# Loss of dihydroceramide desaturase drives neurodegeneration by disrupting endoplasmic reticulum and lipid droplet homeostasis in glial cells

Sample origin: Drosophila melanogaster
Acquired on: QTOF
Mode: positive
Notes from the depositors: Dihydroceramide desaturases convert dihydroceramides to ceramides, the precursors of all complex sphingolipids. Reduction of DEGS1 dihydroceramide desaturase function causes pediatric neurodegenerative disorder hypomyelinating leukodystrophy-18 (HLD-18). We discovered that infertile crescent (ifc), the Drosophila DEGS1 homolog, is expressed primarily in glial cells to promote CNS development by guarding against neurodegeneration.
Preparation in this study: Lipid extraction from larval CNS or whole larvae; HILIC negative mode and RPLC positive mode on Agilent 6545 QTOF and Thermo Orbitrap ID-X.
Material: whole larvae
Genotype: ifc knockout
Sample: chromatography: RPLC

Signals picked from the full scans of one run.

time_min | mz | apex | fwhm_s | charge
14.60 | 529.386 | 6.5e3 | 5 | 1
14.60 | 520.436 | 1.7e3 | 6 | 1
14.60 | 242.917 | 1.7e3 | 5 | -
14.60 | 360.363 | 1.6e3 | 8 | -
14.60 | 123.090 | 1.6e3 | 13 | -
14.61 | 146.165 | 3.7e3 | 5 | -
14.61 | 317.241 | 2.0e3 | 6 | -
14.61 | 57.070 | 1.8e3 | 9 | -
14.61 | 201.103 | 1.5e3 | 8 | -
14.61 | 425.214 | 1.4e3 | 5 | -
14.62 | 517.386 | 4.6e3 | 5 | 1
14.62 | 533.360 | 4.0e3 | 3 | 1
14.62 | 451.412 | 2.4e3 | 3 | -
14.62 | 88.087 | 2.3e3 | 6 | -
14.62 | 220.935 | 2.2e3 | 5 | -
14.62 | 429.430 | 2.2e3 | 7 | -
14.62 | 368.425 | 1.8e3 | 8 | -
14.62 | 85.051 | 1.8e3 | 5 | -
14.62 | 198.953 | 1.5e3 | 7 | -
14.62 | 225.209 | 1.5e3 | 5 | -
14.62 | 241.222 | 1.4e3 | 4 | -
14.63 | 441.298 | 2.3e3 | 5 | -
14.63 | 113.081 | 1.7e3 | 7 | -
14.65 | 739.513 | 7.1e3 | 3 | 2
14.65 | 853.472 | 2.0e3 | 2 | -
14.65 | 940.504 | 1.8e3 | 2 | -
14.65 | 956.482 | 1.5e3 | 2 | -
14.65 | 837.496 | 9.1e3 | 3 | 1
14.65 | 810.479 | 7.1e3 | 2 | -
14.65 | 888.495 | 6.4e3 | 3 | 1
14.65 | 1456.035 | 2.7e3 | 4 | 1
14.65 | 934.484 | 1.9e3 | 2 | -
14.65 | 872.470 | 1.9e3 | 3 | 1
14.66 | 928.483 | 6.7e3 | 15 | -
14.66 | 1104.278 | 4.1e3 | 3 | 2
14.66 | 950.465 | 3.6e3 | 4 | 1
14.66 | 851.492 | 2.4e3 | 14 | -
14.66 | 836.481 | 2.0e3 | 3 | -
14.66 | 1469.044 | 1.4e3 | 2 | 2
14.67 | 729.023 | 2.6e3 | 3 | -
14.67 | 814.490 | 2.4e3 | 15 | -
14.67 | 1458.546 | 2.4e3 | 3 | 2
14.67 | 760.508 | 1.9e3 | 4 | 2
14.67 | 1550.035 | 1.5e3 | 4 | -
14.67 | 1511.533 | 1.5e3 | 10 | 1
14.67 | 1185.274 | 1.4e3 | 2 | 2
14.68 | 798.512 | 2.6e3 | 14 | -
14.68 | 784.007 | 1.8e3 | 5 | 2
14.68 | 1206.268 | 1.6e3 | 2 | -
14.68 | 1525.038 | 1.5e3 | 2 | -
14.69 | 749.513 | 4.4e3 | 9 | -
14.69 | 1119.293 | 4.4e3 | 12 | -
14.69 | 1140.283 | 3.2e3 | 10 | -
14.69 | 1151.279 | 2.6e3 | 12 | 2
14.69 | 1159.772 | 1.9e3 | 3 | -
14.69 | 1513.034 | 1.6e3 | 9 | 2
14.70 | 1106.293 | 6.8e3 | 9 | 2
14.70 | 1434.052 | 6.6e3 | 6 | 1
14.70 | 637.463 | 2.3e3 | 6 | -
14.70 | 1485.059 | 4.3e3 | 9 | -
14.70 | 743.033 | 3.6e3 | 11 | -
14.70 | 732.389 | 2.2e3 | 3 | -
14.70 | 384.747 | 2.2e3 | 9 | -
14.70 | 1114.278 | 2.1e3 | 8 | 2
14.70 | 1474.061 | 2.0e3 | 8 | -
14.70 | 789.546 | 1.6e3 | 3 | -
14.70 | 1533.533 | 1.6e3 | 5 | -
14.71 | 750.519 | 2.4e3 | 8 | -
14.71 | 1516.545 | 1.9e3 | 9 | 2
14.72 | 184.073 | 9.7e3 | 11 | -
14.72 | 636.460 | 5.4e3 | 6 | -
14.72 | 1479.544 | 2.0e3 | 7 | 2
14.72 | 776.018 | 1.5e3 | 12 | -
14.74 | 1471.054 | 9.7e3 | 7 | 2
14.74 | 1539.044 | 1.8e3 | 5 | 1
14.75 | 1484.558 | 2.1e3 | 9 | -
14.75 | 1522.037 | 2.0e3 | 7 | 2
14.75 | 750.014 | 3.7e3 | 10 | -
14.75 | 1108.297 | 2.4e3 | 8 | -
14.75 | 1533.033 | 1.7e3 | 5 | -
14.76 | 831.498 | 5.9e3 | 8 | 1
14.76 | 1125.774 | 2.2e3 | 10 | -
14.76 | 125.000 | 1.7e3 | 11 | -
14.76 | 1523.039 | 1.6e3 | 5 | -
14.76 | 1119.793 | 1.4e3 | 7 | -
14.76 | 1561.028 | 1.4e3 | 3 | 1
14.76 | 1525.040 | 1.4e3 | 4 | -
14.77 | 1140.784 | 5.0e3 | 10 | 2
14.77 | 1147.270 | 1.7e3 | 7 | -
14.77 | 366.373 | 1.6e3 | 14 | -
14.77 | 775.518 | 1.5e3 | 9 | -
14.78 | 1512.033 | 2.0e3 | 9 | -
14.78 | 799.514 | 1.8e3 | 15 | -
14.78 | 1205.767 | 1.7e3 | 12 | -
14.80 | 1226.807 | 2.1e3 | 11 | 1
14.80 | 1487.036 | 1.4e3 | 5 | -
14.80 | 760.493 | 4.7e3 | 6 | 1
14.80 | 1185.271 | 1.6e3 | 5 | 2
14.81 | 798.948 | 3.0e3 | 6 | 2
14.81 | 714.504 | 2.3e3 | 6 | -
14.81 | 783.505 | 1.5e3 | 13 | -
14.82 | 888.494 | 5.4e3 | 9 | -
14.82 | 483.405 | 3.9e3 | 6 | -
14.82 | 929.487 | 3.5e3 | 15 | 1
14.82 | 822.513 | 2.8e3 | 9 | -
14.82 | 836.483 | 2.1e3 | 6 | -
14.82 | 853.473 | 1.6e3 | 9 | -
14.82 | 1468.036 | 1.4e3 | 4 | 1
14.83 | 789.594 | 9.5e3 | 19 | 1
14.83 | 283.227 | 9.3e3 | 7 | 1
14.83 | 872.471 | 2.1e3 | 9 | -
14.83 | 951.467 | 1.5e3 | 8 | -
14.83 | 934.486 | 1.4e3 | 8 | 1
14.84 | 521.360 | 9.6e3 | 6 | 1
14.84 | 810.482 | 5.7e3 | 5 | 1
14.84 | 764.520 | 2.4e3 | 10 | -
14.84 | 584.525 | 2.3e3 | 7 | 1
14.84 | 850.488 | 2.2e3 | 15 | -
14.84 | 987.784 | 2.1e3 | 4 | 1
14.85 | 837.497 | 7.0e3 | 7 | 1
14.85 | 889.498 | 3.2e3 | 9 | -
14.85 | 573.373 | 1.5e3 | 4 | -
14.85 | 517.386 | 2.7e3 | 6 | -
14.86 | 859.639 | 3.8e3 | 18 | 1
14.86 | 512.430 | 2.8e3 | 9 | -
14.86 | 429.430 | 2.0e3 | 9 | -
14.86 | 1104.278 | 1.5e3 | 8 | 2
14.88 | 97.075 | 1.5e3 | 11 | -
14.89 | 1393.007 | 2.9e3 | 6 | 1
14.89 | 740.015 | 2.5e3 | 8 | -
14.89 | 756.484 | 2.2e3 | 3 | 1
14.89 | 774.574 | 2.0e3 | 19 | -
14.89 | 858.588 | 1.5e3 | 3 | -
14.90 | 940.509 | 2.8e3 | 9 | 1
14.90 | 420.321 | 1.6e3 | 11 | -
14.90 | 855.568 | 1.5e3 | 13 | -
14.91 | 512.503 | 1.7e3 | 12 | -
14.91 | 85.910 | 1.5e3 | 12 | -
14.91 | 113.081 | 1.4e3 | 9 | -
14.92 | 742.479 | 6.4e3 | 7 | 1
14.92 | 1392.005 | 3.9e3 | 5 | -
14.92 | 936.653 | 2.6e3 | 7 | 1
14.92 | 873.485 | 2.6e3 | 8 | 1
14.92 | 201.103 | 1.5e3 | 12 | -
14.93 | 521.456 | 9.8e3 | 7 | 1
14.93 | 763.594 | 8.0e3 | 5 | 1
14.93 | 879.496 | 4.1e3 | 8 | 1
14.93 | 762.575 | 4.0e3 | 6 | -
14.93 | 1413.986 | 2.8e3 | 5 | 1
14.93 | 444.405 | 2.8e3 | 5 | 1
14.93 | 1496.999 | 1.4e3 | 5 | 1
14.94 | 427.379 | 4.5e3 | 5 | 1
14.94 | 749.579 | 3.8e3 | 6 | 1
14.94 | 1323.943 | 3.5e3 | 5 | 1
14.94 | 1345.925 | 2.1e3 | 4 | 1
14.94 | 860.421 | 1.9e3 | 6 | 1
14.94 | 449.360 | 1.9e3 | 5 | -
14.94 | 391.284 | 1.6e3 | 13 | -
14.94 | 528.499 | 1.6e3 | 5 | -
14.94 | 123.086 | 1.5e3 | 7 | -
14.94 | 122.055 | 1.5e3 | 10 | -
14.94 | 708.533 | 1.4e3 | 6 | -
14.94 | 706.440 | 7.4e3 | 6 | 1
14.94 | 700.431 | 5.6e3 | 5 | 1
14.94 | 447.347 | 2.5e3 | 17 | -
14.94 | 139.123 | 2.4e3 | 17 | -
14.94 | 239.225 | 1.5e3 | 8 | -
14.94 | 578.513 | 1.4e3 | 7 | -
14.95 | 131.162 | 2.0e3 | 14 | -
14.95 | 146.165 | 1.9e3 | 8 | -
14.95 | 88.087 | 1.9e3 | 11 | -
14.95 | 138.091 | 1.7e3 | 13 | -
14.95 | 57.070 | 1.6e3 | 12 | -
14.95 | 131.112 | 1.6e3 | 12 | -
14.96 | 296.258 | 2.0e3 | 13 | -
14.96 | 136.112 | 1.9e3 | 13 | -
14.96 | 368.425 | 1.4e3 | 11 | -
14.96 | 441.298 | 1.4e3 | 11 | -
14.97 | 765.530 | 3.6e3 | 11 | 2
14.97 | 790.535 | 2.1e3 | 5 | 1
14.97 | 966.524 | 1.6e3 | 4 | 1
14.97 | 155.129 | 1.4e3 | 12 | -
14.98 | 914.510 | 3.5e3 | 10 | 1
14.98 | 149.024 | 1.7e3 | 13 | -
14.99 | 863.512 | 4.8e3 | 9 | 1
14.99 | 1440.003 | 3.6e3 | 4 | 1
14.99 | 838.498 | 2.1e3 | 5 | 1
14.99 | 987.783 | 1.7e3 | 9 | 1
14.99 | 1418.020 | 6.3e3 | 5 | 1
15.00 | 1487.543 | 2.1e3 | 4 | 1
15.00 | 976.481 | 1.8e3 | 8 | -
15.01 | 954.499 | 4.1e3 | 8 | 1
15.01 | 876.504 | 1.8e3 | 8 | -
15.01 | 700.489 | 1.4e3 | 17 | -
15.01 | 1522.073 | 1.4e3 | 6 | -
15.02 | 1143.804 | 3.5e3 | 7 | 1
15.02 | 755.040 | 1.8e3 | 9 | -
15.02 | 717.526 | 1.7e3 | 11 | -
15.02 | 840.505 | 1.7e3 | 8 | -
15.02 | 1179.306 | 1.5e3 | 4 | 2
